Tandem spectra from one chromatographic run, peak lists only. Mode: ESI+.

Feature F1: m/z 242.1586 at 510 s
84.0349 | 12
84.0668 | 7
85.0260 | 6
86.0862 | 10
96.0599 | 6
117.0547 | 3
122.0804 | 3
126.1099 | 5
141.0889 | 10
144.0880 | 5
153.0213 | 5
154.0593 | 5
156.0606 | 9
162.8878 | 9
173.0728 | 3
180.1223 | 5
197.1437 | 3
207.1244 | 3
217.1055 | 4
223.1198 | 3
223.8460 | 2
225.0781 | 4
225.1349 | 73
226.1426 | 7
242.1594 | 100

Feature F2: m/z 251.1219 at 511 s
82.0457 | 14
86.0880 | 25
93.0323 | 6
98.0492 | 7
110.0573 | 66
121.0262 | 5
124.1001 | 12
138.1183 | 5
166.0801 | 8
168.0192 | 5
178.1048 | 17
179.1112 | 10
184.8659 | 6
190.1120 | 9
195.0872 | 9
223.1220 | 6
230.8058 | 5
240.0953 | 6
251.1217 | 100

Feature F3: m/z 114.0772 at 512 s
90.9369 | 5
96.0686 | 9
107.9978 | 33
114.0773 | 100

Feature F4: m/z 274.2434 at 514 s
88.0649 | 7
95.0472 | 4
106.0706 | 6
120.0662 | 9
164.0723 | 6
207.9743 | 4
240.0734 | 6
251.9935 | 5
254.1801 | 6
256.2329 | 9
258.1335 | 7
259.1173 | 11
274.2424 | 100

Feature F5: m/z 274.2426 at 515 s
88.0667 | 11
91.0464 | 13
136.0616 | 6
160.0790 | 7
183.1029 | 5
185.9398 | 10
244.0952 | 8
256.2485 | 7
257.0774 | 6
257.1621 | 10
274.2435 | 100

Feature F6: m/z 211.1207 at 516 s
86.0647 | 3
86.0869 | 23
98.0483 | 14
99.0500 | 4
105.0564 | 3
113.0610 | 3
114.0815 | 2
115.0841 | 4
126.0386 | 6
127.0710 | 2
136.1157 | 4
138.1068 | 3
151.0902 | 3
153.0472 | 11
154.0554 | 9
154.0757 | 5
155.1347 | 4
158.0134 | 3
183.1268 | 3
184.1365 | 2
195.0721 | 5
209.1450 | 3
211.1207 | 100

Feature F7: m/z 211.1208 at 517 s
86.0869 | 15
87.0762 | 2
87.0912 | 3
97.0521 | 2
98.0510 | 7
110.0429 | 1
123.0731 | 3
150.0440 | 2
153.0502 | 2
154.0568 | 6
155.0435 | 2
155.1333 | 2
167.1337 | 4
170.1713 | 3
181.1187 | 2
183.1317 | 15
184.1307 | 3
194.0998 | 2
198.0654 | 2
211.1211 | 100

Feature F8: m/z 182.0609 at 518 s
85.0662 | 7
97.0637 | 3
111.0754 | 2
124.0519 | 4
127.1139 | 4
133.0544 | 2
135.0540 | 4
136.0592 | 3
138.0504 | 13
138.0786 | 2
139.0829 | 2
140.9435 | 2
141.0383 | 3
150.0812 | 3
153.0897 | 3
153.1138 | 7
155.1015 | 6
156.0528 | 3
159.9251 | 2
162.0321 | 2
163.0444 | 3
164.0531 | 11
182.0618 | 100

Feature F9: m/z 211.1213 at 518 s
86.0867 | 37
96.0796 | 2
98.0502 | 20
99.0501 | 3
112.0619 | 3
113.0498 | 3
114.0791 | 2
121.0883 | 2
127.0739 | 3
138.1111 | 10
154.0596 | 6
155.1295 | 2
164.0869 | 3
165.1178 | 3
167.0372 | 3
170.1747 | 3
183.1297 | 22
184.1272 | 3
194.0074 | 2
211.1213 | 100

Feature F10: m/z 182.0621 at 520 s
86.0903 | 8
97.0638 | 15
98.0464 | 5
108.0392 | 8
110.0505 | 8
111.0787 | 8
118.0462 | 12
120.9455 | 8
122.0896 | 7
138.0378 | 5
138.0647 | 20
138.1004 | 11
140.0587 | 13
141.0497 | 6
144.0205 | 11
149.0358 | 10
153.1206 | 30
155.0941 | 9
156.0447 | 13
163.0476 | 9
164.0534 | 44
164.1017 | 5
166.0753 | 14
182.0606 | 100

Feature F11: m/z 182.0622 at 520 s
85.0646 | 7
97.0637 | 8
110.0609 | 8
117.0470 | 7
118.9293 | 9
121.0638 | 7
135.9638 | 10
138.0543 | 6
139.0705 | 11
140.0543 | 21
145.0543 | 12
152.0726 | 6
153.0782 | 6
153.1232 | 41
155.1031 | 8
163.0440 | 5
164.0343 | 13
164.0536 | 19
179.7908 | 6
179.9348 | 4
182.0625 | 100

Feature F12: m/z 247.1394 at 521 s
114.0246 | 18
118.9543 | 5
120.0711 | 12
121.0625 | 7
124.0722 | 100
148.0716 | 11
154.0623 | 10
176.0423 | 9
188.0498 | 14
200.1443 | 11
206.1198 | 14
207.0629 | 12
220.1006 | 6

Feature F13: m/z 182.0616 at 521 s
85.0697 | 7
111.0804 | 12
112.9518 | 9
123.1049 | 6
136.0511 | 5
139.0852 | 5
140.0643 | 8
141.0533 | 15
150.0192 | 5
153.1221 | 19
154.1194 | 7
156.0410 | 6
164.0943 | 7
165.0882 | 7
182.0616 | 100

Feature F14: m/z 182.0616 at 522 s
83.0547 | 7
83.0783 | 5
94.0558 | 4
98.0858 | 5
120.9452 | 4
127.1052 | 2
131.9279 | 3
139.0744 | 6
152.0775 | 5
153.0747 | 5
153.1255 | 15
154.0508 | 4
155.0727 | 5
155.1407 | 4
156.0629 | 7
161.0080 | 8
163.0483 | 4
164.0532 | 18
165.0362 | 8
170.0456 | 6
182.0615 | 100

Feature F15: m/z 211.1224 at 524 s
86.0866 | 26
96.0682 | 2
98.0480 | 5
99.0530 | 2
108.0724 | 1
114.0796 | 7
126.1150 | 2
136.0527 | 1
138.1129 | 7
141.9665 | 2
142.0455 | 2
149.0386 | 2
153.0506 | 4
154.0521 | 5
155.0580 | 2
155.1378 | 2
157.0848 | 1
164.1007 | 3
168.1134 | 2
172.0689 | 1
183.0926 | 2
183.1293 | 6
185.1467 | 2
194.0388 | 2
211.1223 | 100

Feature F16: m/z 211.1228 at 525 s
86.0868 | 32
87.0849 | 2
97.0604 | 3
98.0491 | 10
99.0572 | 2
114.0796 | 4
116.0938 | 2
136.0600 | 2
138.1077 | 2
139.1158 | 1
150.0548 | 2
150.1142 | 3
151.0959 | 1
153.0430 | 1
154.0373 | 2
154.0598 | 4
155.0674 | 2
156.1248 | 2
164.0539 | 1
164.1085 | 1
167.1333 | 2
168.0630 | 2
169.0822 | 2
180.0848 | 1
183.1319 | 8
194.1277 | 2
195.1139 | 2
211.1221 | 100

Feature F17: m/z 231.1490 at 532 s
86.0877 | 100
118.0762 | 6
123.0670 | 10
162.9836 | 12
166.0708 | 9
169.0820 | 11
172.0673 | 8
182.0988 | 17
190.8812 | 15
213.0739 | 5
213.0986 | 7
216.1398 | 11
225.1206 | 11
231.1468 | 27

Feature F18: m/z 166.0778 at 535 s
83.0538 | 10
93.0606 | 9
120.0510 | 23
120.0696 | 100
122.0675 | 14
124.0745 | 27
125.0644 | 25
125.0798 | 24
139.1090 | 34
155.8884 | 11
166.0796 | 55

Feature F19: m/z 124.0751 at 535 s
123.0680 | 4
123.0831 | 5
123.9486 | 4
124.0242 | 2
124.0424 | 1
124.0754 | 100

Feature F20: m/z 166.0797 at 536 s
80.0433 | 10
95.0524 | 21
110.0153 | 6
120.0687 | 57
122.0494 | 10
122.0736 | 33
124.0519 | 9
124.0761 | 87
126.0955 | 6
136.0805 | 5
137.0580 | 10
139.1089 | 35
147.0685 | 9
148.0774 | 14
149.0576 | 21
163.0533 | 14
166.0790 | 100

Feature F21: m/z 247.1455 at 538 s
87.0352 | 9
107.0526 | 10
107.9589 | 9
121.0725 | 9
124.0758 | 100
125.0754 | 8
130.0311 | 9
149.0947 | 7
154.0612 | 5
155.0643 | 12
156.0710 | 6
162.0869 | 7
182.0782 | 6
189.0941 | 6
191.0486 | 7
207.1285 | 6
212.8613 | 7
218.1097 | 6
226.0062 | 13
229.0974 | 10
247.1440 | 8

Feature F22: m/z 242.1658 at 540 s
86.0835 | 11
97.0539 | 7
111.0734 | 6
113.0321 | 9
113.0954 | 16
114.0994 | 9
120.0801 | 13
129.0980 | 8
141.0928 | 18
151.0406 | 9
160.0655 | 18
169.0829 | 11
172.0989 | 11
181.0824 | 9
194.8988 | 10
198.1676 | 6
202.9452 | 6
212.0925 | 13
217.1159 | 9
224.0986 | 9
225.1405 | 92
226.1416 | 7
242.1676 | 100

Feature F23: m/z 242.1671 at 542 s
76.0239 | 4
84.0354 | 5
84.0714 | 13
86.0875 | 8
93.0599 | 4
104.0447 | 5
111.0844 | 3
113.0968 | 11
141.0889 | 16
147.1059 | 4
152.1307 | 3
154.0377 | 5
155.0997 | 4
156.0408 | 3
165.0894 | 4
171.0692 | 4
172.0929 | 2
180.1193 | 2
181.0896 | 3
183.0808 | 6
183.1059 | 6
187.0647 | 3
197.1492 | 15
197.2213 | 2
199.0774 | 5
200.0845 | 4
208.1542 | 4
225.0896 | 3
225.1415 | 49
226.1442 | 19
239.0635 | 5
242.1685 | 100

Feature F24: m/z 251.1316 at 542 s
82.0470 | 13
83.0495 | 4
86.0871 | 5
110.0593 | 16
120.0758 | 7
131.0485 | 5
139.0411 | 2
150.0948 | 4
162.0990 | 8
165.0737 | 4
167.0792 | 5
178.1219 | 4
179.1505 | 5
190.8871 | 4
195.0943 | 5
204.0752 | 6
205.1225 | 3
205.1489 | 5
207.1326 | 4
207.7915 | 4
211.1231 | 5
223.1504 | 5
234.1041 | 4
251.1318 | 100

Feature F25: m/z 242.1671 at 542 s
95.0787 | 14
98.0534 | 6
117.0581 | 4
120.0704 | 3
122.0948 | 9
125.0641 | 9
127.0467 | 4
133.9598 | 7
134.0173 | 6
139.0604 | 5
141.0910 | 23
142.0774 | 8
152.1253 | 16
159.0661 | 13
169.0796 | 7
170.0924 | 6
172.1032 | 9
175.1081 | 7
179.9702 | 7
180.1272 | 8
181.0812 | 14
184.8721 | 5
203.0797 | 5
210.0726 | 8
215.0733 | 9
225.1432 | 73
226.1450 | 6
242.1665 | 100

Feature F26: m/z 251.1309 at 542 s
80.9378 | 7
82.0440 | 7
93.0351 | 14
97.0570 | 10
110.0619 | 26
128.1313 | 6
149.0593 | 5
154.0945 | 6
162.0844 | 4
166.0466 | 13
177.0869 | 6
193.1020 | 6
195.0886 | 7
205.0780 | 9
207.0844 | 7
210.0287 | 7
223.1394 | 21
235.0967 | 6
235.1507 | 7
251.1304 | 100

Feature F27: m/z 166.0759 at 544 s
83.0510 | 10
95.0538 | 11
103.0421 | 8
107.0382 | 5
117.9478 | 10
120.0712 | 100
121.0685 | 7
122.0667 | 20
123.0754 | 7
124.0765 | 31
125.0591 | 17
125.0745 | 11
139.0775 | 17
139.1087 | 17
140.0806 | 6
147.0816 | 4
148.0763 | 18
149.0491 | 7
149.0833 | 12
150.0408 | 10
152.0818 | 6

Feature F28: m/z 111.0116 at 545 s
87.9971 | 53
89.1057 | 10
97.0015 | 72
97.9996 | 14
106.0067 | 100
107.0063 | 10

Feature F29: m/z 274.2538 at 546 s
88.0659 | 57
95.0778 | 41
121.0799 | 41
163.1349 | 45
165.0844 | 59
169.0685 | 57
180.0648 | 57
191.0422 | 66
213.2098 | 41
214.1484 | 43
231.1218 | 39
237.1077 | 84
255.1312 | 55
255.2512 | 100

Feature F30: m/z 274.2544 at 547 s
85.0589 | 4
106.0788 | 15
124.0635 | 5
192.9985 | 4
214.0941 | 5
234.1196 | 7
256.2464 | 12
257.2574 | 6
274.2554 | 100

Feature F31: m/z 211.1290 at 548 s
84.0716 | 1
86.0896 | 13
96.0388 | 2
98.0507 | 6
112.0400 | 1
114.0845 | 2
115.0458 | 1
123.0332 | 1
123.1074 | 1
137.0867 | 1
138.1158 | 3
152.0250 | 1
154.0629 | 3
155.1305 | 1
156.1469 | 1
183.1225 | 3
193.0600 | 2
211.1285 | 100

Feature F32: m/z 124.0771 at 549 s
83.0517 | 12
84.0364 | 4
97.0779 | 3
102.9505 | 2
106.0643 | 4
107.0545 | 2
124.0778 | 100

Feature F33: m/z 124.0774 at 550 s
83.0553 | 2
84.0368 | 2
96.0501 | 2
106.0634 | 2
124.0782 | 100

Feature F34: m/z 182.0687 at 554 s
85.0666 | 10
98.1022 | 8
111.0486 | 7
122.0967 | 10
123.0810 | 5
128.0379 | 6
135.0869 | 11
153.1308 | 6
155.0992 | 9
155.1253 | 13
164.0553 | 15
164.1086 | 10
165.0910 | 8
167.0721 | 7
182.0688 | 100

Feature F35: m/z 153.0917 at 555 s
82.0623 | 8
94.0559 | 12
109.0749 | 12
110.0536 | 9
110.0712 | 13
111.0689 | 11
113.0669 | 10
115.9581 | 9
120.0557 | 9
130.9451 | 12
134.0466 | 12
135.0246 | 8
135.0826 | 30
153.0927 | 100

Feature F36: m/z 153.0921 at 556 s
83.0435 | 9
97.9455 | 10
110.0653 | 6
123.0839 | 15
131.9678 | 10
134.0463 | 9
135.0665 | 13
135.0845 | 12
138.0616 | 6
153.0931 | 100

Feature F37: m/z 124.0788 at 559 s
80.0446 | 1
83.0554 | 6
105.0523 | 1
106.0636 | 3
108.9386 | 1
115.9569 | 2
124.0785 | 100

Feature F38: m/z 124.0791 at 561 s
78.0299 | 2
83.0536 | 8
106.0641 | 2
108.0393 | 1
124.0788 | 100

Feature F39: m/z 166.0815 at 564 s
95.0539 | 8
112.1018 | 7
118.0566 | 15
119.0408 | 11
120.0735 | 100
121.0702 | 8
122.0771 | 8
124.0804 | 62
125.0654 | 11
125.0799 | 27
125.1154 | 12
137.0627 | 16
138.0965 | 10
139.1154 | 11
147.0821 | 8
149.0965 | 19

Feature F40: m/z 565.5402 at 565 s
121.0142 | 3
281.2803 | 23
282.2655 | 88
283.2665 | 22
299.2894 | 41
300.2904 | 9
309.3069 | 18
310.2946 | 100
311.3009 | 23
327.3176 | 27
328.3262 | 17
520.2319 | 3
565.5378 | 66

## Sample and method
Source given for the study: Escherichia coli
Instrument: maXis 4G
Study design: Bacterial community cultures and isolates grown from American Gut stool swabs dominated by bloom organisms (mostly E. coli) were profiled by LC-MS of supernatants. The study asks which molecules overlap between cultured blooms and stool samples.
This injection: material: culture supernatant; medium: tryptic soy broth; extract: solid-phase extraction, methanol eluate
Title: AMG Bloom Attack
